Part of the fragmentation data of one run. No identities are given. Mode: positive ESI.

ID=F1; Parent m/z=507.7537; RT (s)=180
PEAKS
86.0989 | 16
90.0253 | 15
110.0700 | 23
116.0715 | 46
136.0754 | 23
155.0802 | 19
167.0328 | 15
167.0914 | 20
171.0745 | 33
178.0609 | 24
195.0853 | 56
226.1131 | 20
229.1030 | 16
253.0933 | 16
280.1512 | 15
286.1412 | 100
287.1405 | 18
317.1443 | 15
326.6989 | 15
383.1951 | 55
384.1896 | 18
395.4139 | 22
396.4139 | 16
421.7152 | 16
438.2300 | 17
439.2383 | 18
442.1761 | 15
477.5631 | 17

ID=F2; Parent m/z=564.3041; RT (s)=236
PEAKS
86.0944 | 33
120.0793 | 100
134.0472 | 22
143.1161 | 19
155.0849 | 19
156.9520 | 18
163.0771 | 18
211.0912 | 23
233.9850 | 20
235.1236 | 19
240.1336 | 19
263.0976 | 36
273.0767 | 19
278.0328 | 18
286.1345 | 26
296.0790 | 22
320.1234 | 31
337.1505 | 20
338.6523 | 18
339.9705 | 19
385.2500 | 20
393.4673 | 20
405.2109 | 36
413.0453 | 19
416.9896 | 21
526.2689 | 19
532.2366 | 19
549.2092 | 19

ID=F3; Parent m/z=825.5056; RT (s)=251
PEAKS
127.0859 | 15
134.0195 | 13
145.0966 | 11
199.0204 | 11
227.1693 | 12
282.1512 | 10
284.1245 | 24
285.1314 | 14
354.1453 | 11
385.9095 | 14
397.2045 | 21
465.2813 | 17
486.2543 | 100
487.2623 | 48
505.2195 | 11
510.3272 | 11
540.2087 | 11
540.9528 | 11
596.3728 | 12
599.3412 | 23
600.3354 | 17
628.0051 | 13
632.6414 | 12
669.2701 | 12
678.4188 | 11
707.8548 | 10
737.4557 | 21
825.5121 | 30

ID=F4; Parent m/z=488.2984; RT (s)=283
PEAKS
86.0970 | 11
98.0188 | 9
134.0793 | 8
137.0510 | 8
189.0148 | 7
201.1602 | 9
203.1216 | 10
209.1174 | 8
212.1176 | 7
218.0999 | 9
219.1315 | 7
228.1322 | 7
231.1807 | 10
244.9628 | 7
247.1236 | 9
249.0272 | 9
251.1428 | 7
284.8689 | 9
301.1499 | 8
344.1503 | 11
363.1611 | 9
406.1697 | 11
409.2272 | 9
413.2713 | 16
435.2522 | 8
444.1932 | 7
471.3038 | 9
488.3026 | 100

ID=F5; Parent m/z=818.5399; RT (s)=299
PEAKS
79.0521 | 9
80.9492 | 7
184.0774 | 17
249.1340 | 7
305.0771 | 6
337.2856 | 6
353.2286 | 11
427.1705 | 7
430.2926 | 8
431.3044 | 7
454.2289 | 7
466.3660 | 8
467.3195 | 7
487.8045 | 7
488.2978 | 100
489.3023 | 17
490.3212 | 14
521.4055 | 7
541.1797 | 7
549.0369 | 7
550.0807 | 6
564.2128 | 7
568.2427 | 7
582.0482 | 7
630.2642 | 9
658.1987 | 6
722.1800 | 6
756.8051 | 7

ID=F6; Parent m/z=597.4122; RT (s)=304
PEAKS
107.0836 | 17
132.1008 | 35
159.0907 | 15
171.1190 | 22
174.1067 | 17
209.1305 | 23
227.1423 | 22
232.1729 | 15
261.9737 | 16
265.2592 | 16
291.1770 | 15
313.6703 | 16
319.2434 | 23
337.2504 | 89
338.2515 | 33
355.3392 | 18
412.2807 | 100
413.2881 | 62
414.2955 | 17
428.1480 | 16
430.0009 | 15
430.2986 | 41
431.2923 | 22
488.2886 | 23
504.1277 | 22
504.2688 | 80
505.2697 | 92
513.7527 | 15

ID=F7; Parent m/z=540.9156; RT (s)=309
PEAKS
53.0789 | 12
142.9354 | 10
153.0001 | 18
182.0684 | 11
202.9534 | 34
210.0682 | 25
234.9164 | 10
282.1357 | 14
296.8559 | 10
300.1150 | 11
304.9346 | 11
309.2610 | 11
317.1799 | 11
332.1649 | 13
352.9502 | 33
353.9569 | 16
354.0406 | 10
354.9438 | 100
377.1889 | 11
379.0341 | 54
381.0282 | 39
427.2196 | 13
428.9552 | 10
440.7479 | 12
442.9434 | 14
457.9389 | 11
500.2279 | 11
538.9176 | 28

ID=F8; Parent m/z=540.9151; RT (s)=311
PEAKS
152.0670 | 7
152.9995 | 24
181.0653 | 7
182.0778 | 9
202.9549 | 9
203.9581 | 7
210.0688 | 17
211.0679 | 7
229.0638 | 7
281.0901 | 7
285.0868 | 9
299.2200 | 7
327.1660 | 8
352.9455 | 45
353.9608 | 7
354.9444 | 100
355.7666 | 6
355.9464 | 13
366.0341 | 8
379.0338 | 35
380.0351 | 12
381.0352 | 29
382.0299 | 21
434.3028 | 7
446.9202 | 9
462.0099 | 7
538.9174 | 11
540.9151 | 24

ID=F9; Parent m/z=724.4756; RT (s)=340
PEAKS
86.0933 | 11
103.1197 | 13
115.0361 | 11
133.0615 | 14
138.0932 | 11
142.9376 | 10
239.2378 | 10
264.2696 | 11
292.3010 | 13
294.2175 | 11
295.1593 | 11
313.3361 | 11
317.0027 | 10
365.0612 | 11
416.9201 | 11
428.1771 | 11
431.1561 | 10
437.1945 | 100
437.2653 | 10
438.2017 | 38
438.6593 | 10
453.0301 | 13
466.0692 | 11
468.6778 | 10
497.1202 | 10
521.2686 | 12
565.2560 | 12
596.3584 | 10

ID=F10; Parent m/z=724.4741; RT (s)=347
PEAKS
119.1032 | 6
120.0793 | 8
126.1331 | 7
132.1049 | 7
136.9231 | 6
142.9408 | 8
172.0853 | 7
184.0683 | 13
234.0914 | 7
294.2689 | 7
303.1115 | 6
311.1411 | 6
313.2730 | 7
329.7132 | 6
362.2375 | 7
404.3171 | 7
407.1720 | 7
437.1956 | 100
438.1973 | 20
438.2725 | 6
439.2012 | 6
468.8844 | 6
475.1078 | 6
511.1795 | 9
516.8987 | 7
524.4417 | 7
533.2090 | 6
616.1857 | 7

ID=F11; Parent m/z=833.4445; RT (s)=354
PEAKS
109.1005 | 6
138.0537 | 5
162.0432 | 7
177.1100 | 6
184.0734 | 59
224.0973 | 5
238.0069 | 5
289.3151 | 5
336.2243 | 6
359.0367 | 5
364.2458 | 5
377.1352 | 5
436.6764 | 5
437.1931 | 100
438.1958 | 46
439.1981 | 9
440.2101 | 6
474.0949 | 5
492.0505 | 5
515.0659 | 5
557.1715 | 5
598.4729 | 5
620.9373 | 5
648.1351 | 6
653.1396 | 5
783.9552 | 5
814.9674 | 5
831.7994 | 5

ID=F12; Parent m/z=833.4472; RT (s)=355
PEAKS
91.0525 | 10
125.1372 | 11
141.0713 | 13
184.0728 | 92
185.0769 | 11
194.1656 | 10
205.0870 | 13
210.1970 | 10
235.7368 | 13
236.1124 | 10
262.9081 | 12
267.1866 | 10
304.2410 | 10
308.8629 | 11
321.1647 | 10
325.2458 | 12
337.1726 | 11
337.3004 | 10
417.1725 | 10
419.2426 | 14
437.1959 | 100
437.2831 | 10
438.1960 | 30
445.1578 | 10
455.1573 | 11
457.1144 | 10
571.0944 | 10
575.5046 | 11

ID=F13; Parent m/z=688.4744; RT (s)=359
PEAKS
113.1040 | 14
119.1572 | 12
191.1438 | 11
199.1827 | 13
204.0742 | 14
267.0653 | 11
272.1471 | 13
275.1263 | 16
277.1677 | 16
284.8817 | 11
288.2901 | 100
289.2926 | 24
290.2989 | 11
300.2968 | 13
301.9974 | 15
312.8925 | 11
340.8682 | 16
349.1125 | 13
373.1953 | 12
399.1765 | 11
401.0294 | 15
435.2638 | 11
437.1950 | 16
439.1417 | 23
447.9413 | 13
552.1979 | 12
649.4242 | 12
686.3934 | 11

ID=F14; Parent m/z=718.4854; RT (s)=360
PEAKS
177.1121 | 8
221.0775 | 9
239.2282 | 8
275.1031 | 9
275.1526 | 10
282.2841 | 9
284.2312 | 8
285.2409 | 8
286.2691 | 8
290.0856 | 8
302.2549 | 9
303.1454 | 8
304.2842 | 100
305.2899 | 13
316.2778 | 8
339.2524 | 17
340.2495 | 13
412.9069 | 10
413.1372 | 8
418.1177 | 8
437.1951 | 21
438.1996 | 9
459.1851 | 9
477.1019 | 9
565.3260 | 10
570.2853 | 8
577.5092 | 29
579.5269 | 8

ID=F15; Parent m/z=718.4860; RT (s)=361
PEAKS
91.0522 | 6
135.1238 | 7
142.1210 | 5
184.0733 | 8
204.2333 | 5
207.1583 | 6
214.0933 | 6
215.1271 | 6
243.2108 | 6
256.2606 | 10
257.2589 | 5
282.2808 | 7
296.2459 | 5
304.2837 | 100
304.3337 | 5
305.2881 | 21
305.3471 | 7
306.2849 | 8
325.2806 | 9
339.2503 | 6
345.9789 | 6
437.1919 | 11
438.1176 | 5
438.1926 | 11
439.1977 | 7
505.1962 | 6
578.5190 | 8
579.2972 | 5

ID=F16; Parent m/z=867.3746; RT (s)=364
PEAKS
126.0572 | 7
171.0101 | 6
173.1326 | 8
325.1702 | 7
343.1507 | 8
351.2112 | 8
391.8640 | 8
402.6720 | 8
428.2309 | 9
437.1966 | 14
437.3242 | 7
438.1985 | 10
440.2097 | 6
453.1688 | 100
453.2533 | 7
454.1711 | 30
455.1706 | 14
456.1753 | 11
456.9441 | 8
527.1400 | 8
537.1316 | 7
540.8558 | 7
605.5399 | 7
606.5377 | 8
608.1886 | 6
674.2213 | 6
674.8666 | 8
725.3883 | 8

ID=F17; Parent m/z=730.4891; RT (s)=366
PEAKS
105.0769 | 11
122.1005 | 11
156.8524 | 12
184.0748 | 19
207.2103 | 13
259.0192 | 12
264.9003 | 12
273.1883 | 14
280.2658 | 26
298.2789 | 17
313.3258 | 15
316.2838 | 100
316.3203 | 42
317.2873 | 44
317.3190 | 12
318.2943 | 20
318.3390 | 12
319.3076 | 12
405.2764 | 13
437.1942 | 52
437.2337 | 14
438.2038 | 14
452.1974 | 11
453.1650 | 12
590.5238 | 12
591.5566 | 12
602.9448 | 11
623.1032 | 12

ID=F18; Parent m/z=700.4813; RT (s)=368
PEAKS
84.0437 | 9
119.0854 | 17
121.0660 | 8
135.0849 | 9
142.9449 | 9
147.0692 | 8
162.1292 | 8
177.0121 | 8
210.9527 | 8
226.9630 | 8
268.2646 | 41
269.2691 | 24
284.0947 | 8
286.2728 | 100
286.3146 | 9
287.2766 | 17
288.2573 | 8
288.2905 | 54
362.3739 | 8
363.2448 | 7
411.2738 | 8
425.2295 | 8
437.1920 | 26
438.1965 | 8
441.2700 | 9
468.1579 | 8
493.0121 | 9
603.2430 | 8

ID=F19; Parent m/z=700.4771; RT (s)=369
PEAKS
49.9784 | 5
99.0408 | 5
106.0817 | 5
107.1017 | 6
151.0954 | 5
171.1503 | 5
184.0732 | 10
214.9087 | 5
240.9901 | 6
268.2647 | 75
269.2636 | 14
274.1514 | 5
286.2740 | 100
287.2395 | 6
287.2755 | 12
288.2547 | 11
288.2870 | 32
289.2920 | 8
361.8740 | 6
365.1143 | 5
381.1947 | 6
396.7699 | 5
398.2125 | 6
415.2157 | 5
437.1899 | 12
438.1953 | 15
520.9144 | 5
557.0624 | 5

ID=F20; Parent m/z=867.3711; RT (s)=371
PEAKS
437.1926 | 3
453.1682 | 100
454.1709 | 36
455.1689 | 13
456.1681 | 2

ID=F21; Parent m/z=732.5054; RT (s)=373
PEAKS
80.9510 | 5
115.0939 | 4
184.0737 | 15
253.2706 | 4
282.2795 | 8
283.2758 | 4
300.2889 | 15
301.2916 | 5
316.3210 | 75
317.3260 | 7
318.2988 | 100
318.3742 | 4
319.3023 | 24
319.3586 | 5
320.3135 | 9
322.7303 | 4
413.2595 | 5
435.7586 | 4
437.1945 | 26
438.2030 | 8
439.1929 | 4
479.0764 | 4
539.2762 | 4
540.2275 | 5
581.7988 | 4
610.3870 | 4
635.5851 | 4
676.3085 | 4

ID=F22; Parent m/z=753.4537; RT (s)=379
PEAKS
164.9252 | 6
168.0672 | 8
227.2025 | 6
241.7287 | 7
266.1765 | 6
296.2979 | 6
303.1253 | 7
306.0081 | 6
315.2252 | 7
319.2365 | 7
337.1050 | 11
337.2430 | 8
338.2536 | 7
338.3011 | 6
339.2445 | 8
340.2783 | 6
430.1664 | 7
430.2200 | 6
435.1611 | 10
437.1122 | 6
437.1936 | 100
437.7846 | 6
438.2018 | 34
439.2014 | 12
453.1548 | 7
577.3051 | 7
631.6072 | 6
751.5046 | 6

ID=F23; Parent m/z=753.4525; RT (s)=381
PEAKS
134.0678 | 8
137.0836 | 11
144.0640 | 9
151.1518 | 8
161.0198 | 8
204.0898 | 9
213.0975 | 10
255.9793 | 8
282.2739 | 9
300.2955 | 8
316.3237 | 9
318.3050 | 13
326.1818 | 11
334.2803 | 8
335.2210 | 21
337.1073 | 9
339.2406 | 11
343.2254 | 8
351.0510 | 8
363.3023 | 9
392.2693 | 9
420.8789 | 8
437.1939 | 100
438.1978 | 27
448.7041 | 11
618.3438 | 10
649.6484 | 8
689.2412 | 10

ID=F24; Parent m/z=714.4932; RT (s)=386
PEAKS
117.0899 | 5
136.0429 | 5
173.1325 | 5
184.0700 | 8
213.1147 | 5
252.2655 | 8
253.1692 | 5
282.2791 | 100
282.3381 | 5
283.2838 | 20
283.3444 | 6
284.2820 | 5
298.2788 | 4
300.2883 | 28
302.3125 | 6
303.1391 | 5
305.1671 | 6
324.2746 | 5
360.2566 | 5
374.0797 | 5
387.1287 | 5
412.9966 | 4
417.1963 | 5
437.1931 | 10
454.2963 | 5
484.3069 | 6
486.9483 | 5
577.5171 | 7

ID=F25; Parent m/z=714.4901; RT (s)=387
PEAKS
104.0747 | 6
118.0533 | 6
135.0825 | 5
184.0764 | 6
233.1555 | 7
252.2686 | 9
263.1882 | 6
264.2664 | 6
282.2781 | 100
283.2827 | 17
299.2967 | 5
300.0769 | 6
300.2863 | 16
301.2862 | 9
316.3200 | 5
341.0522 | 5
398.2960 | 5
399.1653 | 5
437.2058 | 6
475.7663 | 5
497.2223 | 6
513.1390 | 5
564.2640 | 5
577.5203 | 10
610.5534 | 5
619.5699 | 6
620.5302 | 5
712.4313 | 5

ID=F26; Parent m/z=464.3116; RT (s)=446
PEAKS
98.9783 | 19
111.0397 | 17
125.0258 | 19
127.0342 | 20
133.0729 | 18
142.9541 | 17
153.1179 | 19
155.1242 | 20
162.0832 | 21
167.0865 | 19
168.0489 | 19
186.0842 | 23
199.1015 | 20
213.0186 | 18
213.9771 | 20
215.0999 | 18
223.0920 | 17
264.2629 | 17
265.1620 | 19
271.2823 | 19
298.0930 | 18
308.2231 | 17
319.2288 | 27
327.2268 | 17
337.1571 | 20
377.1949 | 19
437.2195 | 18
464.3072 | 100

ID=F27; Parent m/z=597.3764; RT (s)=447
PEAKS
99.0803 | 4
133.0866 | 4
164.0708 | 5
175.0943 | 4
243.1148 | 4
252.1483 | 4
258.2899 | 4
261.2213 | 4
264.2726 | 4
265.2138 | 4
277.2042 | 4
279.1703 | 4
297.2390 | 6
301.1406 | 33
302.1399 | 7
305.2294 | 4
306.2058 | 4
306.2823 | 4
317.1167 | 5
318.2990 | 4
319.2231 | 86
320.2274 | 21
321.2347 | 7
364.2600 | 4
364.9280 | 4
441.3024 | 4
595.3823 | 100
595.6591 | 4

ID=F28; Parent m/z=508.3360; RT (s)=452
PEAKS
97.0922 | 4
121.0617 | 5
133.0872 | 6
142.0576 | 4
144.0666 | 5
155.0677 | 7
156.0793 | 5
171.0604 | 8
200.0976 | 7
201.1098 | 5
208.9539 | 5
222.0340 | 5
228.1656 | 5
230.1121 | 9
244.1193 | 7
257.1163 | 4
294.2044 | 5
310.0974 | 4
319.2262 | 5
334.9353 | 5
338.3929 | 5
381.1875 | 11
390.3077 | 7
395.2084 | 5
401.2657 | 5
417.7371 | 5
421.2171 | 6
508.3361 | 100

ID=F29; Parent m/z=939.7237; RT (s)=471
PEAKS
321.2429 | 5
343.2229 | 100
343.2929 | 3
344.2256 | 17
345.2297 | 3
366.1432 | 2
637.4589 | 3
641.4739 | 12
642.4747 | 3

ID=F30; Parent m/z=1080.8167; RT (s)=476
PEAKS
158.9103 | 5
207.9948 | 5
229.1420 | 5
279.2203 | 4
321.2603 | 6
442.8490 | 5
464.1700 | 5
467.2629 | 4
481.1325 | 5
493.3953 | 5
498.2731 | 4
512.1974 | 4
609.3798 | 5
654.8972 | 5
678.3510 | 6
722.5541 | 9
722.6490 | 5
723.4915 | 8
769.3292 | 5
780.9067 | 6
781.6215 | 15
782.5636 | 100
783.4405 | 9
783.5652 | 29
784.5746 | 18
785.4394 | 5
785.5782 | 7
785.6354 | 5

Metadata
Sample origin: Homo sapiens sputum microbiota with fermented food microbes
Mass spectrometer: maXis
This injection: material: cystic fibrosis sputum; treatment: co-culture with fermented food FF5
Dataset: CF Sputum vs. Food
